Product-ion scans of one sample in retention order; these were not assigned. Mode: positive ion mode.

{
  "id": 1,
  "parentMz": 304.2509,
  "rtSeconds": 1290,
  "mz_array": [287.237, 269.214, 286.279, 203.135, 189.139, 163.070],
  "intensity_array": [999, 203, 115, 73, 56, 32]
}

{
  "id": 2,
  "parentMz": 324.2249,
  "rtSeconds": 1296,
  "mz_array": [324.227, 268.167, 282.313, 306.276, 121.099, 160.035, 263.268, 140.838, 167.088, 308.317, 103.996, 144.011, 191.146, 286.087],
  "intensity_array": [999, 22, 21, 13, 10, 10, 9, 9, 9, 8, 8, 8, 8, 8]
}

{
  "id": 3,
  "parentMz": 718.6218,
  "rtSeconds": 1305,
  "mz_array": [578.993, 701.640, 700.603, 439.178, 633.245, 184.062, 660.507, 687.526, 659.552, 577.545, 634.351, 579.621, 657.417, 379.245, 482.422, 686.479, 595.259, 448.214, 646.543, 688.486, 480.419, 583.921],
  "intensity_array": [999, 560, 341, 327, 210, 207, 121, 118, 114, 109, 100, 83, 78, 77, 75, 71, 67, 64, 57, 56, 55, 55]
}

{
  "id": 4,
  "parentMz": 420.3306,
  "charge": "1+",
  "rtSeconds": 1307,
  "mz_array": [403.297, 171.107, 266.271],
  "intensity_array": [999, 378, 250]
}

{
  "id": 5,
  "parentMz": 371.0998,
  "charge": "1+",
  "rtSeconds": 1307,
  "mz_array": [285.009, 355.069, 266.998, 195.036, 281.050, 116.968, 299.061, 149.045, 268.978],
  "intensity_array": [999, 765, 577, 290, 103, 55, 47, 45, 32]
}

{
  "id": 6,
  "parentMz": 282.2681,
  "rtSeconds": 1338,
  "mz_array": [265.234, 247.215, 264.274, 245.205, 246.247],
  "intensity_array": [999, 401, 100, 33, 32]
}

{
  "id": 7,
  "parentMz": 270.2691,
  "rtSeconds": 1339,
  "mz_array": [253.266, 235.241, 233.220, 234.262],
  "intensity_array": [999, 497, 67, 34]
}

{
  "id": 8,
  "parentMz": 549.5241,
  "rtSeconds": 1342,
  "mz_array": [281.233, 282.236, 280.234, 269.221, 268.241, 531.602, 270.261, 264.289, 532.468, 263.183, 486.287, 489.305, 265.292, 465.222, 245.150, 513.556, 246.195, 421.319, 464.163],
  "intensity_array": [999, 658, 646, 383, 281, 202, 169, 98, 89, 71, 68, 67, 62, 42, 37, 34, 34, 33, 31]
}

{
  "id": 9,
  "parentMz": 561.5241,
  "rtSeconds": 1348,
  "mz_array": [281.215, 280.191, 282.214, 543.548, 544.558, 264.165, 294.193, 526.504, 263.166, 265.241, 427.418, 545.487, 245.118, 503.595, 509.549, 501.262],
  "intensity_array": [999, 502, 488, 373, 280, 109, 81, 78, 58, 55, 52, 49, 49, 38, 34, 33]
}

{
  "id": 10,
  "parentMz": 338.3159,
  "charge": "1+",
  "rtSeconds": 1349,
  "mz_array": [338.315, 321.297, 320.297, 254.074, 322.270, 226.224, 236.108, 281.235, 280.318, 276.249, 251.222, 170.174, 137.126, 205.187, 212.264, 256.085, 336.220, 295.291, 266.251, 246.100, 255.273, 138.071],
  "intensity_array": [999, 375, 226, 111, 54, 45, 40, 37, 36, 35, 26, 24, 22, 22, 20, 20, 20, 18, 16, 16, 14, 14]
}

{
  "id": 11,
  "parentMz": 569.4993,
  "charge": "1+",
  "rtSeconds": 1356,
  "mz_array": [551.626, 483.432, 552.580, 465.372, 553.493, 509.359, 484.338, 561.113, 510.607, 511.544, 487.410, 507.437, 459.367, 533.458, 302.238, 464.420, 485.317, 527.358, 410.289, 385.203, 481.233, 497.529],
  "intensity_array": [999, 989, 788, 745, 554, 427, 317, 317, 259, 236, 235, 214, 200, 189, 172, 164, 164, 164, 155, 153, 153, 152]
}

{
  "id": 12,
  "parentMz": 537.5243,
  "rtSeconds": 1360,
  "mz_array": [269.256, 270.244, 268.234, 520.447, 519.619, 521.216, 477.506, 504.348, 505.208, 281.212],
  "intensity_array": [999, 610, 579, 312, 248, 130, 104, 62, 54, 33]
}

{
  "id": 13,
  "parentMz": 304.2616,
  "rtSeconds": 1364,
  "mz_array": [287.196, 269.187, 286.226, 203.102, 189.057, 259.171, 245.123],
  "intensity_array": [999, 204, 95, 90, 55, 34, 32]
}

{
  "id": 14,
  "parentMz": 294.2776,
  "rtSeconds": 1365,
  "mz_array": [294.275, 277.298, 276.224, 263.232, 259.313, 245.226, 170.129, 239.200, 198.245, 211.240, 196.185, 184.113, 156.125, 210.227, 142.165, 182.124, 241.291, 212.231, 161.191, 224.263, 165.147, 123.043],
  "intensity_array": [999, 899, 428, 254, 218, 190, 188, 136, 112, 79, 74, 65, 63, 52, 51, 48, 43, 35, 35, 31, 30, 30]
}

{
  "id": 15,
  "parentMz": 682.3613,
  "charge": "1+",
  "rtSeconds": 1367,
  "mz_array": [581.242, 637.305, 525.179, 393.086],
  "intensity_array": [999, 491, 164, 37]
}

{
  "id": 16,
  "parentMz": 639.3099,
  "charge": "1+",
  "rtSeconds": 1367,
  "mz_array": [583.247, 527.185, 582.245, 639.311, 526.183, 394.089, 395.091, 393.086, 471.123, 338.027],
  "intensity_array": [999, 310, 212, 162, 148, 82, 72, 41, 36, 32]
}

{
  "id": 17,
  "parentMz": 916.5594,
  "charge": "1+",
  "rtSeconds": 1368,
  "mz_array": [581.241, 637.304, 525.180, 393.086],
  "intensity_array": [999, 272, 226, 62]
}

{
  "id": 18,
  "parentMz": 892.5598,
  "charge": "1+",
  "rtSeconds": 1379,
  "mz_array": [581.242, 637.305, 525.179, 256.263, 393.086],
  "intensity_array": [999, 321, 216, 122, 57]
}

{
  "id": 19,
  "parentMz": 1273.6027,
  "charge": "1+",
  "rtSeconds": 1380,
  "mz_array": [637.372, 581.337, 525.271],
  "intensity_array": [999, 367, 135]
}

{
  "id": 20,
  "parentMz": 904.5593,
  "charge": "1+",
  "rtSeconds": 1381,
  "mz_array": [581.242, 637.305, 525.179, 393.086, 268.263],
  "intensity_array": [999, 301, 223, 72, 32]
}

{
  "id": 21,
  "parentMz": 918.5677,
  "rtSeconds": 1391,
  "mz_array": [639.333, 638.366, 637.402, 280.198, 281.192],
  "intensity_array": [999, 934, 314, 67, 63]
}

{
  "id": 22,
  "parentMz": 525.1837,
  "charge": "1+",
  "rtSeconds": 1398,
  "mz_array": [469.118, 525.181, 239.047, 337.024, 413.056, 470.122, 141.070, 227.047, 393.087, 283.110, 159.081, 169.076, 240.050, 295.110, 175.016, 414.059, 313.120, 221.037],
  "intensity_array": [999, 818, 525, 265, 234, 201, 170, 148, 82, 80, 66, 62, 50, 48, 44, 34, 33, 31]
}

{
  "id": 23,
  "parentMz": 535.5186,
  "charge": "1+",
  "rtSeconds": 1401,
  "mz_array": [280.203, 268.202, 519.255, 256.289, 517.481, 263.228, 518.428, 503.160, 280.974, 245.170],
  "intensity_array": [999, 341, 175, 138, 90, 66, 62, 58, 51, 30]
}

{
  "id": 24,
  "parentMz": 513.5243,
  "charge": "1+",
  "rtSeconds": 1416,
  "mz_array": [257.267, 256.263, 258.270],
  "intensity_array": [999, 608, 539]
}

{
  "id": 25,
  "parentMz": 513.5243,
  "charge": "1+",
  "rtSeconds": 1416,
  "mz_array": [257.277, 256.296, 258.263],
  "intensity_array": [999, 534, 532]
}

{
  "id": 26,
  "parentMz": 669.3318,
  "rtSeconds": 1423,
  "mz_array": [613.267, 669.330, 369.182, 557.205, 313.119, 283.109, 181.026],
  "intensity_array": [999, 880, 556, 326, 102, 46, 32]
}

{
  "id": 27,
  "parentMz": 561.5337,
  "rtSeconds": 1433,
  "mz_array": [306.256, 543.517, 544.483, 503.345, 434.377, 256.282, 289.286, 501.349, 352.397, 236.063, 517.621, 525.520, 271.150, 552.927, 428.076, 473.543, 443.393, 318.383, 461.354, 175.103, 487.445, 498.412],
  "intensity_array": [999, 502, 231, 173, 167, 134, 114, 109, 86, 69, 69, 68, 61, 59, 58, 57, 54, 49, 44, 42, 38, 38]
}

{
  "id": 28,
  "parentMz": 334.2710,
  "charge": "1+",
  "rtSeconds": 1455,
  "mz_array": [304.260, 334.271],
  "intensity_array": [999, 172]
}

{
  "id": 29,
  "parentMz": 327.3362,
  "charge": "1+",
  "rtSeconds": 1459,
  "mz_array": [98.984, 268.271, 164.920, 174.992, 299.316, 105.033, 154.817, 163.952, 320.247, 132.098],
  "intensity_array": [999, 295, 274, 261, 175, 142, 100, 89, 81, 79]
}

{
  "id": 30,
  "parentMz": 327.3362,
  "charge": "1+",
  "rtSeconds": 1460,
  "mz_array": [251.041, 309.353, 267.248, 310.325, 299.331, 268.291, 249.057, 175.009, 255.175, 221.157, 252.148, 105.060, 183.118, 209.056, 283.356, 137.092, 250.043, 233.227, 153.080, 197.154, 207.157, 279.193],
  "intensity_array": [999, 624, 285, 235, 224, 195, 160, 152, 124, 119, 117, 114, 103, 102, 84, 81, 81, 80, 75, 74, 68, 67]
}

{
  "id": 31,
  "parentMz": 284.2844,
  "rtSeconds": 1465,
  "mz_array": [267.232, 249.225, 266.236, 248.233, 247.222],
  "intensity_array": [999, 515, 176, 106, 52]
}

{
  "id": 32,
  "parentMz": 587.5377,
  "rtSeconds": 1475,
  "mz_array": [306.303, 569.482, 282.261, 447.357, 527.354, 570.357, 289.303, 445.663, 370.252, 305.326, 513.363, 551.153, 489.298, 529.407, 541.587, 271.220, 377.353, 346.342, 560.480, 578.480, 556.494, 304.087],
  "intensity_array": [999, 701, 581, 298, 291, 266, 236, 206, 138, 136, 123, 123, 112, 110, 99, 98, 98, 97, 91, 85, 72, 72]
}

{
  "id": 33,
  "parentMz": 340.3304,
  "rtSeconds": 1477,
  "mz_array": [322.298, 280.328, 285.339, 185.923, 172.085, 256.024, 200.056, 209.192, 327.096, 308.317, 97.105, 305.129, 157.919, 331.730, 165.154, 270.251, 125.168, 83.052, 76.092, 235.191, 223.165, 281.262],
  "intensity_array": [999, 777, 538, 444, 379, 315, 310, 261, 216, 182, 176, 176, 156, 155, 152, 136, 135, 134, 128, 127, 126, 120]
}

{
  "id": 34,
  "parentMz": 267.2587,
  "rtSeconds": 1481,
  "mz_array": [249.299, 248.283, 247.295, 151.177, 138.078, 150.153, 97.110, 95.092, 111.066, 112.134, 98.055, 137.137, 136.073, 109.096, 152.126, 125.165, 122.085, 135.080],
  "intensity_array": [999, 346, 108, 70, 69, 66, 65, 63, 61, 56, 53, 52, 47, 46, 46, 45, 44, 42]
}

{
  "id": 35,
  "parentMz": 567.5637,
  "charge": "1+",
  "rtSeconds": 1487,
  "mz_array": [284.280, 283.316, 285.284, 286.281, 282.285, 549.488, 495.509, 507.445, 267.248, 268.322],
  "intensity_array": [999, 678, 654, 237, 191, 79, 62, 48, 43, 30]
}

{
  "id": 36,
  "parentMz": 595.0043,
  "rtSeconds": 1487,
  "mz_array": [346.207, 313.235, 344.192, 282.279, 263.236, 280.263, 313.737, 245.226, 347.211, 248.098, 362.202, 264.181, 265.252, 234.083, 257.173, 247.242, 345.196, 283.282, 109.101, 95.085, 123.116],
  "intensity_array": [999, 635, 390, 308, 213, 162, 156, 106, 92, 82, 78, 65, 61, 57, 55, 46, 45, 36, 35, 34, 32]
}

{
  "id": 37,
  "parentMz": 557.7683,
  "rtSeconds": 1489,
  "mz_array": [540.519, 539.542, 541.548, 497.523, 522.523, 523.572, 549.320, 499.452, 383.413, 311.219, 411.373, 418.331, 483.424, 460.288, 337.265, 425.418, 365.369, 515.286, 469.529, 387.375, 445.152, 521.411],
  "intensity_array": [999, 427, 363, 318, 259, 209, 204, 167, 166, 160, 149, 138, 133, 114, 107, 106, 98, 96, 92, 92, 78, 78]
}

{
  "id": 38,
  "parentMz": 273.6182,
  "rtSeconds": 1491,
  "mz_array": [255.228, 257.234, 232.126, 256.320, 196.217, 213.192, 265.305, 215.091, 259.167, 103.025, 231.260, 217.125, 252.125, 106.043, 200.206, 185.172, 113.059, 172.098, 160.124, 115.985, 134.094, 148.115],
  "intensity_array": [999, 832, 452, 335, 294, 254, 229, 155, 146, 115, 107, 94, 93, 93, 88, 70, 68, 66, 64, 57, 55, 54]
}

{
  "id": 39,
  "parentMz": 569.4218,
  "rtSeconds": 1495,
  "mz_array": [288.291, 551.552, 552.590, 509.388, 286.305, 465.291, 495.412, 215.193, 428.734, 525.595, 398.370, 511.271, 284.327, 513.353, 533.535, 524.717, 523.559, 339.259, 425.362, 479.094, 506.561, 482.423],
  "intensity_array": [999, 212, 176, 143, 81, 68, 59, 58, 57, 44, 43, 42, 41, 41, 41, 40, 40, 38, 38, 37, 36, 34]
}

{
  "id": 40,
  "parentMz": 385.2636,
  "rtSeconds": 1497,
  "mz_array": [282.330, 367.387, 247.290, 368.419, 325.401, 327.339, 265.257, 311.287, 253.216, 280.350, 187.119, 191.235, 342.679, 255.225, 349.425, 207.766, 355.342, 375.865, 234.126, 189.129],
  "intensity_array": [999, 448, 140, 109, 64, 61, 58, 55, 48, 45, 40, 40, 38, 37, 34, 33, 33, 33, 32, 31]
}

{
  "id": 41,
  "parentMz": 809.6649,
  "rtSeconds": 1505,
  "mz_array": [791.672, 751.691, 528.200, 792.687, 750.594, 712.702, 749.596, 723.529, 711.671, 184.072, 686.407, 437.461, 756.633, 669.149, 765.695, 605.560, 779.366, 670.007, 724.257, 773.460, 691.559, 625.489],
  "intensity_array": [999, 945, 689, 596, 483, 452, 393, 365, 338, 328, 301, 284, 269, 267, 244, 239, 239, 237, 220, 219, 219, 213]
}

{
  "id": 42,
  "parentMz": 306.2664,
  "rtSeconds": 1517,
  "mz_array": [306.266, 289.244, 271.309, 288.262, 165.131, 205.186, 224.185, 210.202],
  "intensity_array": [999, 198, 66, 20, 9, 6, 6, 6]
}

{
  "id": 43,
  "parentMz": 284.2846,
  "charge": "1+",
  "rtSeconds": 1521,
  "mz_array": [267.232, 249.227, 266.288, 248.252, 247.241],
  "intensity_array": [999, 553, 229, 129, 54]
}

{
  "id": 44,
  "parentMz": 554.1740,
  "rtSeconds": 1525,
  "mz_array": [537.439, 284.252, 283.306, 536.397, 271.271, 272.222, 282.283, 285.262, 546.125, 369.406, 273.281, 519.448, 493.659, 371.156, 414.144, 498.463, 469.284, 449.324],
  "intensity_array": [999, 535, 503, 386, 292, 252, 193, 153, 87, 72, 69, 61, 47, 43, 42, 34, 33, 31]
}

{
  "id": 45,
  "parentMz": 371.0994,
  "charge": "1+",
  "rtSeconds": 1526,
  "mz_array": [285.009, 355.069, 266.999, 195.036, 281.051, 299.062, 149.045, 116.968, 335.200, 106.086],
  "intensity_array": [999, 617, 596, 264, 107, 72, 63, 56, 56, 33]
}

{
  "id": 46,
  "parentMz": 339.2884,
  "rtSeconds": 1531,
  "mz_array": [265.227, 321.265, 247.247, 322.376, 309.386, 283.267, 279.212, 149.127, 109.117, 95.073, 135.038, 151.183, 97.026, 153.101, 266.205, 280.306, 177.128, 81.011, 195.074, 163.199, 121.036, 297.226],
  "intensity_array": [999, 739, 466, 290, 288, 200, 180, 174, 167, 135, 115, 99, 98, 96, 93, 88, 85, 82, 70, 69, 69, 68]
}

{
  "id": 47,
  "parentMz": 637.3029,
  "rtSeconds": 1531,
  "mz_array": [581.241, 637.300, 525.179, 393.085, 356.202],
  "intensity_array": [999, 235, 226, 72, 40]
}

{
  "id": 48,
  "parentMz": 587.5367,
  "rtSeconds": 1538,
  "mz_array": [531.334, 570.523, 569.528, 306.293, 532.401, 282.316, 528.441, 392.433, 318.386, 530.660, 545.413, 446.286, 543.312, 503.107, 551.445, 289.343, 527.652, 514.470, 391.261, 309.306, 319.359, 235.210],
  "intensity_array": [999, 864, 372, 371, 274, 209, 209, 191, 180, 179, 176, 161, 151, 146, 132, 125, 99, 98, 97, 95, 93, 90]
}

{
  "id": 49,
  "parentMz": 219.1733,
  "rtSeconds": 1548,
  "mz_array": [121.104, 149.149, 135.087, 163.146, 177.139, 201.145, 203.156, 107.090, 137.096, 123.055, 109.062, 202.258, 158.132, 164.089, 147.097, 95.026, 97.127, 81.098, 175.163, 93.009],
  "intensity_array": [999, 965, 885, 542, 432, 314, 248, 225, 188, 125, 112, 109, 68, 62, 53, 49, 48, 38, 35, 33]
}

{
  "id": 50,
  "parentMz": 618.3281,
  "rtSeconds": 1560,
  "mz_array": [618.330, 336.185, 128.953, 426.875, 269.848, 336.240, 313.819, 497.887, 282.967, 204.952, 209.922, 384.150, 173.114, 354.296, 261.039, 156.929],
  "intensity_array": [999, 400, 122, 102, 96, 95, 95, 93, 92, 90, 89, 89, 86, 86, 83, 83]
}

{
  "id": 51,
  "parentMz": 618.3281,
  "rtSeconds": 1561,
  "mz_array": [558.345, 533.304, 600.747, 600.054, 336.204, 601.555, 560.411, 409.292, 592.938, 335.194, 318.359, 514.608, 521.478, 475.521, 559.564, 562.423, 455.339, 337.264, 609.331, 583.601, 364.317, 307.092],
  "intensity_array": [999, 871, 783, 720, 703, 482, 480, 418, 408, 390, 371, 354, 330, 323, 292, 288, 278, 233, 232, 224, 222, 213]
}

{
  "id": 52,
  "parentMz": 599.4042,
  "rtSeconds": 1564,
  "mz_array": [220.177, 219.174, 221.181, 128.953, 206.976, 555.926, 416.189, 194.152, 474.173, 454.197, 544.725, 103.106],
  "intensity_array": [999, 792, 387, 90, 67, 67, 53, 52, 52, 50, 50, 45]
}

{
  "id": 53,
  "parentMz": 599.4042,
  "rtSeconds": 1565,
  "mz_array": [220.094, 219.097, 221.158, 582.442, 581.658, 526.301, 580.749, 470.558, 514.226, 590.852, 539.064, 525.430, 555.400, 469.053],
  "intensity_array": [999, 918, 508, 422, 219, 79, 71, 56, 50, 43, 43, 37, 36, 35]
}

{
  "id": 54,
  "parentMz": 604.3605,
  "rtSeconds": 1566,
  "mz_array": [386.272, 385.286, 586.932, 546.429, 384.260, 559.998, 165.985, 544.468, 323.362, 326.293, 336.056, 587.677, 318.318, 416.412, 348.323, 517.433, 519.265, 331.956, 296.329, 307.208, 505.245, 485.279],
  "intensity_array": [999, 949, 925, 497, 460, 385, 371, 304, 302, 285, 265, 260, 238, 213, 205, 200, 193, 186, 176, 159, 154, 150]
}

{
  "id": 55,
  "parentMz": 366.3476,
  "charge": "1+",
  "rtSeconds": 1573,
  "mz_array": [349.276, 348.330, 310.332, 306.192, 212.136, 308.317, 320.380, 330.287, 112.084, 311.181, 220.249, 268.209, 309.086, 100.130, 279.189, 245.263, 292.258, 164.995, 296.264, 247.181, 208.233, 350.367],
  "intensity_array": [999, 995, 191, 185, 175, 154, 123, 98, 95, 92, 91, 89, 84, 82, 74, 70, 67, 67, 66, 64, 56, 54]
}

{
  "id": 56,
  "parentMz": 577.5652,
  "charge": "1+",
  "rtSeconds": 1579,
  "mz_array": [308.324, 282.302, 296.257, 559.552, 560.555, 270.266, 291.336, 568.983, 517.418, 503.505, 569.619],
  "intensity_array": [999, 536, 522, 160, 124, 108, 87, 69, 58, 41, 33]
}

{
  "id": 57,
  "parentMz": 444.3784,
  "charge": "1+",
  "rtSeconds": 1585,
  "mz_array": [176.884, 427.346, 429.160, 426.434, 401.221, 399.348, 384.352, 409.404, 359.076, 365.358, 381.323, 340.292, 360.123, 435.290, 369.322, 323.301, 257.247, 321.271, 408.399, 352.303, 402.322, 371.102],
  "intensity_array": [999, 910, 806, 700, 576, 574, 461, 335, 330, 324, 258, 229, 207, 203, 191, 178, 158, 153, 135, 134, 133, 127]
}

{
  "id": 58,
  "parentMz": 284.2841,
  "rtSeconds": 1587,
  "mz_array": [267.265, 249.251, 266.262, 247.262],
  "intensity_array": [999, 474, 111, 52]
}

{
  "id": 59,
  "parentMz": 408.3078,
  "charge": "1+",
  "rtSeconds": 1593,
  "mz_array": [250.142, 221.122, 266.130, 362.293, 363.368, 406.293, 249.121, 390.318, 222.099, 327.209, 391.401, 220.175, 348.269, 349.345, 294.162, 334.311, 248.182, 326.282],
  "intensity_array": [999, 829, 622, 592, 527, 370, 293, 260, 192, 170, 136, 132, 77, 72, 67, 63, 57, 56]
}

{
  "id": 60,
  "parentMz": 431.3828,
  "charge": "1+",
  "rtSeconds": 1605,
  "mz_array": [98.984, 343.015, 361.025, 312.297, 208.953, 210.950, 149.045, 311.294, 341.018, 342.016, 128.953, 344.015, 150.044, 265.224, 320.917, 219.056, 273.906, 425.149],
  "intensity_array": [999, 398, 297, 272, 221, 124, 72, 62, 56, 53, 50, 49, 38, 36, 35, 35, 34, 31]
}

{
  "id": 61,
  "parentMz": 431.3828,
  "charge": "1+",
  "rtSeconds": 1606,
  "mz_array": [343.034, 244.254, 320.970, 413.450, 319.019, 342.209, 361.053, 173.112, 341.105, 344.111, 209.157, 228.226, 375.272, 414.504, 371.215, 131.067, 322.011, 360.135, 386.208, 163.125, 415.418, 347.269],
  "intensity_array": [999, 736, 699, 466, 442, 333, 196, 185, 181, 177, 167, 144, 133, 130, 103, 97, 88, 74, 71, 71, 68, 62]
}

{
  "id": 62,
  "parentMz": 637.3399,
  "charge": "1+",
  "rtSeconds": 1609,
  "mz_array": [353.187, 637.341, 581.283, 525.221, 165.031, 297.125, 581.204, 241.062, 525.153, 393.086],
  "intensity_array": [999, 982, 958, 244, 139, 116, 93, 74, 50, 39]
}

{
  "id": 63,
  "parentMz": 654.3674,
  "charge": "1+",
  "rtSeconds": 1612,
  "mz_array": [637.525, 569.292, 596.597, 511.327, 636.527, 593.231, 591.255, 578.625, 594.234, 510.605, 612.492, 373.228, 281.281, 555.538, 611.250, 312.047, 599.440, 556.397, 364.756, 551.724, 466.530, 645.552],
  "intensity_array": [999, 169, 167, 141, 140, 133, 106, 92, 89, 74, 64, 61, 59, 54, 53, 50, 43, 42, 39, 38, 36, 34]
}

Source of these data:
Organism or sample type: Homo sapiens
MS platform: LTQ Orbitrap Velos
This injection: treatment: MERS-CoV delta16 mutant infection; method: lipidomics, positive mode; time: 3 hours; material: Calu-3 2B4 cells
Title: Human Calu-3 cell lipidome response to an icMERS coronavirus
